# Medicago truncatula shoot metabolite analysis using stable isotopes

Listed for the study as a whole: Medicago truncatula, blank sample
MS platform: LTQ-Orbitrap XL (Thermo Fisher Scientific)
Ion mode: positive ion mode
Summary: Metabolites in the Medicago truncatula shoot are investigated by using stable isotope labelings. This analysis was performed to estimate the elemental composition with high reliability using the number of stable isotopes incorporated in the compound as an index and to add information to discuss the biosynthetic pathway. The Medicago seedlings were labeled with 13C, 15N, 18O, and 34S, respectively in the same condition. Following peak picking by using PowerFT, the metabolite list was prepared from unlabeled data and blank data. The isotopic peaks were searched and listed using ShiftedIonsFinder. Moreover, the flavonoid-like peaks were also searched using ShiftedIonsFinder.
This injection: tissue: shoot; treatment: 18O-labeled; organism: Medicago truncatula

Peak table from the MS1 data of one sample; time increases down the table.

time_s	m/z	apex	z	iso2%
398	105.055	2.6e5	-	-
398	665.191	2.0e5	-	-
398	627.235	1.5e5	-	-
398	447.171	1.3e5	-	-
398	345.151	1.1e5	-	-
400	157.097	1.6e5	-	-
400	672.257	1.2e5	-	-
400	295.103	1.2e5	-	-
400	295.114	1.1e5	-	-
400	272.113	1.1e5	-	-
402	332.155	6.3e5	1	-
402	207.123	5.5e5	-	-
402	204.087	4.0e5	-	-
402	139.058	2.8e5	-	-
402	205.118	1.9e5	-	-
402	190.119	1.9e5	-	-
402	491.184	1.8e5	-	-
402	354.151	1.8e5	-	-
402	189.112	1.7e5	-	-
402	679.227	1.3e5	-	-
402	260.053	1.2e5	-	-
402	229.057	1.1e5	-	-
402	117.055	1.1e5	-	-
404	222.080	1.4e5	-	-
404	134.045	1.3e5	-	-
404	250.075	1.2e5	-	-
406	335.064	6.1e5	1	-
406	143.082	2.4e5	-	-
409	176.011	4.9e5	-	-
409	110.060	4.8e5	-	-
409	160.037	3.8e5	-	-
409	297.085	2.8e5	-	-
409	171.017	1.6e5	-	-
409	167.092	1.6e5	-	-
409	152.071	1.2e5	-	-
409	239.114	1.1e5	-	-
409	312.167	1.1e5	-	-
410	306.049	2.9e5	1	7
410	155.043	2.2e5	-	-
410	329.145	1.3e5	-	-
412	130.086	5.7e5	-	-
412	299.160	4.6e5	1	-
412	258.097	3.9e5	-	-
412	199.044	3.2e5	-	-
412	312.131	2.3e5	-	-
412	242.077	1.7e5	-	-
412	125.986	1.3e5	-	-
412	160.097	1.3e5	-	-
413	195.088	5.2e5	-	-
413	445.167	4.1e5	1	-
413	224.077	3.9e5	1	-
413	351.069	3.7e5	1	-
413	118.086	3.7e5	-	-
413	335.095	3.0e5	1	-
413	263.088	2.5e5	-	-
413	218.103	1.5e5	-	-
413	451.206	1.4e5	1	-
413	277.103	1.3e5	-	-
415	189.040	1.9e5	-	-
415	223.081	1.9e5	-	-
415	357.114	1.5e5	-	-
415	173.042	1.3e5	-	-
415	221.077	1.1e5	-	-
416	193.071	5.3e5	-	-
416	213.064	1.7e5	-	-
416	471.096	1.5e5	-	-
418	207.050	6.7e5	1	9
418	272.088	3.4e5	1	-
418	123.055	2.3e5	-	-
418	197.090	2.0e5	-	-
418	112.076	1.6e5	-	-
418	349.208	1.6e5	-	-
418	129.102	1.4e5	-	-
418	306.130	1.4e5	-	-
418	143.034	1.3e5	-	-
418	131.118	1.1e5	-	-
418	161.056	1.1e5	-	-
418	265.021	1.1e5	-	-
418	136.043	1.1e5	-	-
418	517.225	1.0e5	-	-
419	175.119	6.0e5	-	-
419	203.103	5.0e5	-	-
419	457.117	3.5e5	-	-
419	473.082	2.9e5	-	-
419	384.151	1.3e5	-	-
419	237.045	1.2e5	-	-
421	459.103	6.8e5	-	-
421	443.138	6.6e5	-	-
421	129.055	5.2e5	-	-
421	324.166	4.4e5	-	-
421	284.124	4.3e5	-	-
421	349.111	3.1e5	-	-
421	343.135	2.0e5	-	-
421	211.081	1.7e5	-	-
421	200.044	1.7e5	-	-
421	230.055	1.4e5	-	-
422	441.111	6.4e5	-	-
422	228.171	3.1e5	-	-
422	365.085	3.0e5	-	-
422	203.053	2.4e5	-	-
